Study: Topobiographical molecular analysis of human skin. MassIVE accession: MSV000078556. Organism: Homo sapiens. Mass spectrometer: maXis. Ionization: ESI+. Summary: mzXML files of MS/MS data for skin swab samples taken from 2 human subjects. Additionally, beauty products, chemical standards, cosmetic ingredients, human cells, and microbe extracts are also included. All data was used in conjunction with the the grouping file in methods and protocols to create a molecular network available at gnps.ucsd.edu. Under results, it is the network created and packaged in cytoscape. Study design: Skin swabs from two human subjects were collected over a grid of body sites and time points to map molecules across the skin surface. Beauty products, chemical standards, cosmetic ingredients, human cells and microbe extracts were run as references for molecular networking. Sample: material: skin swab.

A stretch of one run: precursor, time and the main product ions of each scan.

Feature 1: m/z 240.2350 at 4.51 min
240.2321: 1000
221.1598: 74
205.1941: 87
195.0663: 74
189.0217: 61
181.0950: 77
179.1100: 70
164.0813: 61
163.0755: 381
160.9816: 61
149.1327: 64
106.0389: 77
105.0332: 138
92.0605: 74

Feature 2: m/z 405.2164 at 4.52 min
405.2170: 142
403.1375: 1000
357.0667: 142
344.1008: 120
331.0752: 87
329.0670: 102
317.1050: 98
310.0829: 98
299.0875: 120
298.0927: 102
297.1584: 87
295.0818: 87
287.0533: 207
283.0572: 87
245.0459: 87
180.0451: 95
168.0627: 102
165.0198: 84

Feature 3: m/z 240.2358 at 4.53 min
240.2324: 1000
202.0756: 63
200.0065: 76
193.1192: 52
183.1772: 52
163.0741: 193
153.1238: 60
133.1005: 52
123.1180: 98
123.0452: 52
119.9662: 55
105.0336: 112

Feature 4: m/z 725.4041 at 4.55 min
686.4353: 62
643.9982: 72
597.8341: 67
551.3215: 59
499.2462: 72
476.2965: 59
430.0935: 59
365.2812: 178
343.2975: 64
324.2667: 80
323.2678: 1000
308.2898: 57
308.2446: 85
263.2237: 75
262.2103: 157
240.2367: 234
157.1029: 59
156.0754: 54

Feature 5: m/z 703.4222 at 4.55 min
533.9068: 101
533.4126: 240
381.2394: 98
366.2771: 119
365.2759: 694
355.2671: 89
307.2719: 463
303.2910: 83
302.2896: 314
301.2850: 540
278.1833: 74
242.2437: 122
241.2365: 181
240.2321: 1000
221.0999: 83
212.1231: 71
133.0891: 74
124.0817: 89

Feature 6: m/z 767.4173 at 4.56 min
367.2789: 58
366.2787: 197
365.2778: 1000
343.2990: 35
307.2727: 78
262.2166: 42
241.2348: 46
240.2328: 155

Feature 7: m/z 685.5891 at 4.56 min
685.5841: 157
344.2987: 105
343.2961: 514
241.2358: 149
240.2331: 1000

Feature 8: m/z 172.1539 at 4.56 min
172.1520: 1000
170.1557: 33
168.1349: 33
161.1331: 40
156.1399: 55
154.1272: 29
142.1228: 147
141.1087: 31
140.1082: 45
129.0999: 36
128.1071: 329
122.0878: 35
116.0881: 43
114.0921: 95
113.9613: 36

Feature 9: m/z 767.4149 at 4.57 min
697.4073: 30
377.7416: 30
367.2943: 59
366.2809: 276
365.2771: 1000
343.2954: 34
307.2718: 166
262.2170: 51
240.2319: 174
126.0534: 37

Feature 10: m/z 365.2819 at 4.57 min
365.2777: 1000
362.7705: 24
362.6917: 12
362.2664: 40
359.2484: 11
357.2991: 10
356.2578: 10
355.2727: 20
320.8956: 11
307.2719: 63
262.2122: 40
240.2336: 103
214.0589: 10
191.0692: 9
149.0284: 9
139.1239: 9
126.0553: 31
109.0968: 10

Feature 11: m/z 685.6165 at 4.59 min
652.6342: 30
534.9244: 31
489.1164: 31
487.7718: 30
365.2772: 83
345.3025: 80
344.2985: 210
343.2961: 1000
241.2366: 91
240.2321: 790
183.1756: 52
177.1147: 46
133.0885: 51

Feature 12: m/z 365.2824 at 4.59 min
365.2775: 1000
363.2798: 18
363.2176: 25
362.7672: 64
349.2593: 17
336.2430: 25
308.2801: 38
307.2795: 116
284.3113: 22
262.2181: 34
241.2327: 25
240.2342: 188
223.1324: 32
215.1714: 28
159.1203: 21
149.0210: 23
126.0471: 21
110.0708: 22

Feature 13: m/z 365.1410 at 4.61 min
365.1356: 1000
346.2542: 54
317.1986: 66
307.2849: 54
307.1525: 69
293.2029: 54
282.0363: 77
270.1837: 54
269.1063: 54
227.9994: 57
151.0984: 60
135.1173: 60
133.1005: 91
129.0739: 54
107.9659: 57
96.0573: 71

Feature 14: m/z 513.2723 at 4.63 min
513.2663: 1000
511.2964: 65
504.0551: 80
492.0402: 73
475.2885: 55
455.1789: 65
423.6648: 84
376.2590: 80
260.1640: 76
252.1552: 91
229.0694: 76
223.1829: 84
217.0302: 69
201.1214: 91
135.0827: 69
130.0764: 76
119.0859: 80
99.0420: 76

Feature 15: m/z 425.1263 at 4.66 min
425.1201: 1000
423.1967: 62
411.0998: 77
410.0931: 154
407.2736: 73
391.1410: 121
386.1885: 73
369.2081: 70
366.1092: 110
365.0952: 135
335.0482: 73
227.1656: 81
197.1181: 73
177.0565: 73
165.1220: 88
162.1414: 73
148.0494: 77
147.1147: 81

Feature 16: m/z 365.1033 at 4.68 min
365.0999: 1000
350.0763: 185
344.2484: 64
343.9976: 64
335.0494: 159
326.9893: 64
320.0768: 67
274.1129: 89
255.2046: 64
240.2272: 70
186.8631: 76
184.0824: 92
173.1315: 64
154.0922: 64
151.0911: 64
135.1012: 70
131.0010: 73
126.0538: 80

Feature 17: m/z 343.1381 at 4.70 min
299.0869: 122
292.0977: 67
285.0746: 164
284.0732: 89
281.0869: 94
267.0643: 84
256.0715: 87
242.2375: 129
241.2335: 204
240.2333: 1000
239.9839: 69
238.0627: 72
211.0823: 114
181.0135: 82
163.0762: 206
153.0181: 87
152.9984: 74
105.0332: 114

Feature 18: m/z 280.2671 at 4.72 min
280.2637: 1000
278.2502: 129
273.2282: 50
268.1191: 50
265.2490: 48
263.2582: 50
257.1011: 60
250.2504: 88
239.0239: 48
223.1236: 48
215.1861: 48
188.1099: 53
156.1077: 48
139.0114: 50
135.1151: 48
133.0249: 45
110.0729: 57
106.0615: 45

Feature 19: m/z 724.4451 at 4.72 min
705.1675: 71
666.4710: 94
587.8284: 94
518.3268: 75
470.2198: 71
431.2405: 71
410.1611: 259
409.1612: 1000
409.1053: 86
352.2138: 82
337.1969: 71
324.2198: 82
316.2899: 124
289.1085: 71
247.0887: 101
204.0077: 94
177.1279: 79
165.1220: 90

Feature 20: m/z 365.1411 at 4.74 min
365.1372: 1000
363.1781: 78
344.1674: 59
336.1592: 62
329.2330: 69
321.2375: 59
275.1508: 59
187.0099: 78
164.9126: 59
161.1329: 75
107.9659: 59
103.0569: 75

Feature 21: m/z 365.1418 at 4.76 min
365.1367: 1000
363.2515: 60
351.7292: 67
349.1946: 60
347.2029: 86
346.2953: 83
325.2017: 63
267.1891: 73
243.0970: 146
239.0641: 60
232.0613: 83
195.1720: 63
149.0940: 63
131.0876: 67
124.9937: 76

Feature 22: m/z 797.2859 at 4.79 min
668.2076: 67
605.1437: 61
582.2219: 70
456.1355: 93
455.1334: 330
425.0865: 133
421.9076: 64
377.2435: 61
367.1505: 101
366.1400: 252
365.1373: 1000
363.2087: 58
361.7779: 70
359.1884: 70
143.0801: 72
134.0911: 70
127.0402: 58
116.0701: 58

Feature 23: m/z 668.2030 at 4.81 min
666.3342: 1000
665.2144: 433
649.3076: 383
646.8420: 367
641.5084: 367
598.3157: 367
461.2912: 433
456.1389: 484
455.1232: 800
440.1019: 533
439.1124: 383
431.0755: 367
425.0848: 400
417.1104: 350
328.1985: 383
233.0766: 484
227.9516: 367
155.0672: 367

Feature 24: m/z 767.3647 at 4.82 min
657.6010: 70
577.3339: 62
455.1314: 406
426.0848: 88
425.0822: 106
396.0181: 59
340.1039: 54
338.1116: 137
338.0485: 57
337.2193: 75
337.1046: 514
336.2234: 388
335.2178: 1000
335.1767: 103
223.0969: 54
133.1052: 54
133.0662: 52
103.9610: 59

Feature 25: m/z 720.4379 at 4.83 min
713.5446: 45
455.1237: 55
435.1565: 49
434.1526: 182
433.1488: 1000
404.1054: 111
403.1795: 53
403.1012: 500
388.0697: 64
385.0891: 67
333.1913: 49
290.2962: 69
289.2923: 294
288.2897: 917
270.2812: 111
244.2654: 56
149.1012: 47
121.0662: 53

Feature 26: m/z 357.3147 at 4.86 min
355.2802: 58
303.1935: 48
286.2155: 48
282.0833: 50
274.1592: 46
261.1176: 48
256.2603: 62
255.2514: 262
254.2479: 1000
231.2049: 46
226.2186: 56
217.2091: 46
211.0805: 50
163.0757: 183
152.0679: 42
135.0435: 48
123.0850: 58
105.0351: 96

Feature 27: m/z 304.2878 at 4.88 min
304.2857: 1000
302.3022: 60
289.2235: 57
287.2816: 108
286.2738: 252
285.8019: 54
283.0792: 62
268.2668: 274
256.2618: 60
250.2594: 62
239.2423: 62
223.1712: 54
205.1566: 54
204.1044: 60
197.1211: 60
192.0625: 57
181.1808: 57
135.1198: 60

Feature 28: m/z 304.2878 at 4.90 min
304.2852: 1000
287.2793: 90
275.0982: 65
269.2697: 59
268.2652: 147
267.1890: 65
257.2702: 93
256.2625: 124
248.0773: 82
243.1017: 71
220.2641: 56
209.0535: 62
174.0562: 68
171.9877: 56
127.1097: 71
122.0834: 56
113.0562: 56
99.0559: 73

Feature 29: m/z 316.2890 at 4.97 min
316.2852: 1000
299.2778: 143
298.2747: 427
286.1177: 82
281.2768: 86
280.2645: 143
268.2639: 136
254.2467: 703
253.2456: 82
245.0521: 90
189.1639: 82
161.0370: 82
150.0633: 118
149.0604: 276
129.0513: 82
105.1054: 82
105.0367: 143
95.0858: 79

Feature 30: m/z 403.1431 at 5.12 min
403.1389: 1000
389.1178: 41
388.1139: 104
373.0891: 75
357.0634: 52
339.0497: 46
330.0735: 41
329.0610: 64
315.0520: 91
312.0581: 47
297.0438: 53
287.0573: 99
269.0445: 45
259.0634: 77
258.0511: 44
241.0483: 53
183.0288: 52
135.0469: 91

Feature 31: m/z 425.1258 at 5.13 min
425.1203: 1000
423.3454: 292
423.2232: 97
422.9001: 93
422.3358: 254
411.1044: 76
410.1052: 424
395.0709: 119
387.3573: 72
387.2521: 81
338.2328: 81
273.2776: 81
271.1585: 102
265.1358: 102
247.9708: 81
168.9687: 81
167.1285: 97
96.8795: 81

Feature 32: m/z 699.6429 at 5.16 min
699.6334: 152
644.2552: 47
615.5211: 54
434.2139: 38
373.3222: 90
372.3331: 150
371.3259: 608
371.2048: 42
330.3124: 54
329.3146: 155
288.3010: 38
270.2681: 45
269.2656: 298
268.2641: 1000
250.1418: 43
227.1207: 38
179.1286: 40
107.0856: 42

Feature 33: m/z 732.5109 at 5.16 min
606.6795: 38
415.2011: 52
371.3290: 40
357.2237: 37
330.3087: 38
320.3048: 44
319.3023: 274
318.2996: 1000
317.3224: 137
316.3215: 574
300.2883: 99
282.2816: 74
270.2766: 41
268.2609: 40
265.2457: 33
256.2728: 40
171.1152: 48
120.1026: 67

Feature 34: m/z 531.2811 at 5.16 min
531.2761: 209
411.1771: 58
398.2107: 65
397.2047: 69
263.1335: 131
248.1397: 50
245.1174: 58
243.1040: 75
236.1585: 50
199.1208: 95
157.1043: 50
136.0874: 50
135.0795: 60
133.0654: 131
120.0911: 198
119.0857: 1000
107.0867: 54
94.0743: 56

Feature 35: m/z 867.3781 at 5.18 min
455.1683: 136
454.1718: 257
453.1670: 1000
451.2581: 56
437.1980: 56
409.2744: 66
393.3101: 36
268.2644: 33

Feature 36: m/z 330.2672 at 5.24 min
328.3551: 158
328.1731: 81
295.2324: 133
293.2133: 74
269.2670: 340
268.2643: 1000
265.1357: 70
259.1646: 81
251.1964: 98
195.1425: 119
155.1032: 67
149.1327: 81
149.0597: 112
134.1002: 81
107.0866: 74
107.0589: 67
105.0361: 95
95.0875: 70

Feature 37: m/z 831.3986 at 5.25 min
829.4741: 97
828.0078: 62
645.5226: 50
560.7820: 52
469.2545: 50
439.1926: 57
437.1956: 125
420.2834: 52
419.2406: 50
419.1870: 80
418.1892: 327
417.1866: 1000
339.2097: 60
310.1109: 60
287.1646: 55
223.1413: 60
177.0939: 77
164.9228: 55

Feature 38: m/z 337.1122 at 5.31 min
335.2227: 1000
334.7318: 275
334.0556: 290
319.1919: 275
305.8648: 333
279.1291: 319
265.2005: 406
250.9287: 290
167.1028: 522
149.0138: 290
146.0773: 319

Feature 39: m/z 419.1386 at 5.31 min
419.1329: 1000
417.2593: 175
417.1835: 131
373.0583: 142
371.0914: 95
354.1268: 80
347.0947: 84
346.0686: 193
331.0493: 135
313.0273: 80
303.0511: 84
290.0761: 77
261.0403: 84
260.0263: 84
253.0464: 88
247.0573: 80
127.0536: 88
111.0806: 99

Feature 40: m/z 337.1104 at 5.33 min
335.2186: 1000
281.0888: 212
170.9696: 231
170.1491: 212
161.0925: 192
149.0623: 183
135.1163: 288
95.0506: 183

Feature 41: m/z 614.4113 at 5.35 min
413.1524: 50
337.1100: 81
301.2923: 131
300.2913: 818
300.1682: 55
283.2842: 284
282.2797: 1000
271.0797: 66
264.2653: 57
252.2732: 101
227.0876: 48
211.2012: 98
149.1375: 72
133.1028: 48
121.1055: 90
97.0713: 55
96.0826: 48
93.0708: 48

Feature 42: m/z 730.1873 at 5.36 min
730.1978: 101
436.0810: 94
435.0782: 208
434.0751: 1000
420.2385: 135
417.0687: 163
416.0628: 712
413.2760: 132
346.0619: 135
337.1026: 118
215.0226: 125
197.0132: 167
179.0051: 115
160.9927: 264
150.0623: 188
149.0592: 372
106.0389: 90
105.0343: 188

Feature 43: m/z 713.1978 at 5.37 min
532.8204: 73
420.0795: 67
418.1075: 120
417.0864: 355
400.0800: 308
399.0741: 1000
381.1960: 67
371.0863: 67
343.9423: 82
295.0647: 65
285.0703: 94
279.1954: 67
227.1416: 76
197.0164: 100
160.9958: 120
149.0608: 375
106.0369: 65
105.0319: 70

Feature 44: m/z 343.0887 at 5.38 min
343.0841: 962
325.1931: 121
285.0275: 170
283.0233: 304
267.0178: 156
265.0165: 184
238.9982: 110
212.9847: 164
180.9907: 121
163.0756: 414
150.9845: 82
150.0649: 134
149.0606: 767
132.9698: 96
120.1026: 107
107.0383: 140
105.0336: 1000
102.0907: 126

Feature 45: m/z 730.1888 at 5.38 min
435.0816: 166
434.0747: 1000
418.0637: 101
417.0704: 117
416.0657: 633
414.7665: 97
392.8748: 84
327.0548: 91
284.0733: 110
233.0312: 94
221.1086: 123
215.0272: 94
197.0107: 244
179.0034: 149
160.9927: 127
150.0624: 114
149.0615: 383
105.0340: 221

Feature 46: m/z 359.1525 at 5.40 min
343.2455: 68
336.1663: 66
299.2011: 44
213.1847: 48
200.0683: 48
197.1253: 56
191.0965: 43
173.0555: 43
164.0781: 75
163.0758: 536
157.0853: 43
151.0618: 48
150.0641: 81
149.0599: 1000
132.0886: 44
106.0368: 46
105.0341: 277
95.0855: 43

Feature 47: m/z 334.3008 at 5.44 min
332.3497: 51
299.2595: 81
281.2484: 135
263.2342: 70
245.2275: 128
197.1544: 56
184.0230: 58
150.0663: 77
149.0593: 1000
145.0649: 49
143.1437: 49
139.1520: 51
137.0982: 53
111.1182: 79
109.1009: 51
106.0378: 60
105.0348: 273
101.9116: 51

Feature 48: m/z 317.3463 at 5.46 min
307.1596: 94
281.2466: 112
276.0981: 103
264.1396: 90
263.2353: 150
261.2138: 94
245.2227: 137
213.0855: 94
179.1845: 120
170.0921: 99
167.1105: 120
151.1107: 99
150.0617: 99
149.0605: 1000
143.1176: 99
125.1381: 116
105.0331: 434
98.0670: 99

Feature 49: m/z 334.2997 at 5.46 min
332.3188: 286
331.8317: 52
317.2058: 47
311.1902: 54
299.2548: 61
282.2601: 61
281.2489: 70
263.2388: 47
253.2424: 49
217.0578: 59
191.0581: 49
175.1227: 59
153.1632: 47
150.0643: 146
149.0612: 1000
134.9949: 66
106.0377: 47
105.0339: 275

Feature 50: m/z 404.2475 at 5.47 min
404.2420: 126
402.3733: 96
384.3506: 90
382.1599: 116
380.1115: 90
369.2043: 100
359.1503: 93
341.1256: 199
313.1855: 120
259.1293: 123
238.1518: 189
237.1498: 1000
211.9332: 136
192.1123: 183
191.1081: 737
161.0972: 130
135.0803: 163
107.0491: 169

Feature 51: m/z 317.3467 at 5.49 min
273.2150: 65
253.2582: 65
253.1931: 68
226.1121: 68
225.0580: 123
223.0624: 90
169.1221: 74
150.0617: 126
149.0614: 1000
141.1621: 65
135.1266: 74
125.1358: 74
121.1012: 65
107.0856: 77
106.0840: 65
106.0369: 74
105.0345: 374
99.1152: 65

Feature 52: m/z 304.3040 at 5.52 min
304.3007: 1000
287.1580: 36
285.1066: 36
269.2175: 32
240.9583: 32
213.2393: 30
212.2385: 158
172.9459: 32
143.0749: 41
127.1142: 29
113.0581: 33
91.0581: 26

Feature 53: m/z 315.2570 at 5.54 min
313.3184: 84
297.3004: 92
297.2354: 72
296.2946: 332
281.2423: 109
279.2296: 153
261.2200: 131
245.2302: 74
169.1221: 94
155.1065: 67
153.1237: 97
150.0624: 210
149.0605: 1000
141.1299: 69
137.1308: 69
135.1152: 161
127.1115: 173
105.0333: 228

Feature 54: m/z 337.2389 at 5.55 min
337.2343: 1000
335.2171: 184
317.2084: 70
300.2683: 86
263.2035: 119
233.1225: 78
226.1332: 90
209.1198: 94
195.0989: 82
183.1046: 78
174.0772: 98
167.0746: 102
151.1474: 90
133.0822: 78
131.0853: 98
107.0898: 107

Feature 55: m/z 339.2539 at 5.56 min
339.2512: 1000
337.2353: 226
337.1054: 763
305.1108: 44
243.1729: 44
239.2422: 53
216.1350: 44
201.1300: 44
182.9916: 47
168.1401: 42
159.9691: 47
141.9617: 44
123.1180: 55
97.1027: 49

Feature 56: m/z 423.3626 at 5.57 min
423.3591: 118
421.3479: 46
383.1472: 61
351.2183: 40
341.1422: 42
322.3049: 55
321.2971: 307
320.2937: 1000
320.2263: 46
245.2203: 76
235.0875: 51
229.9529: 38
199.1696: 42
182.1588: 44
175.1517: 38
163.1481: 47
159.0175: 38
142.0517: 55

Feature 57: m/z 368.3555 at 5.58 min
368.3527: 1000
366.1382: 158
353.2458: 23
335.3394: 31
331.3249: 31
318.2299: 37
311.1762: 42
268.2608: 117
199.1664: 80
176.1503: 50
134.9880: 31
129.0242: 37
126.0962: 55
125.1425: 36
118.0878: 37
116.0486: 36
115.1145: 37
102.0894: 54

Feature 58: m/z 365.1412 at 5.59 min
365.1375: 1000
363.1544: 261
347.2021: 82
344.3001: 79
339.1401: 69
336.2685: 69
323.1360: 103
318.1129: 65
313.1714: 69
283.1393: 65
271.8923: 86
268.1549: 69
265.1324: 65
239.1008: 65
178.9876: 72
155.1107: 69
116.0057: 69
107.0825: 65

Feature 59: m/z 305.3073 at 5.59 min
303.1740: 82
289.1930: 271
275.1640: 118
269.2075: 112
247.2199: 147
238.9901: 112
229.2049: 118
223.2097: 135
213.2375: 200
212.2391: 1000
183.9233: 124
177.0935: 135
136.1130: 135
133.0684: 124
113.0991: 147
91.0541: 688

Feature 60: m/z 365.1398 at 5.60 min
365.1350: 634
363.2803: 54
363.2361: 35
363.1563: 1000
348.2586: 47
325.1225: 80
324.1016: 45
311.1236: 47
306.1047: 47
285.2776: 45
274.1458: 45
243.1002: 78
207.1089: 71
202.0021: 45
198.1187: 45
139.1169: 50
119.0880: 50
102.0863: 52
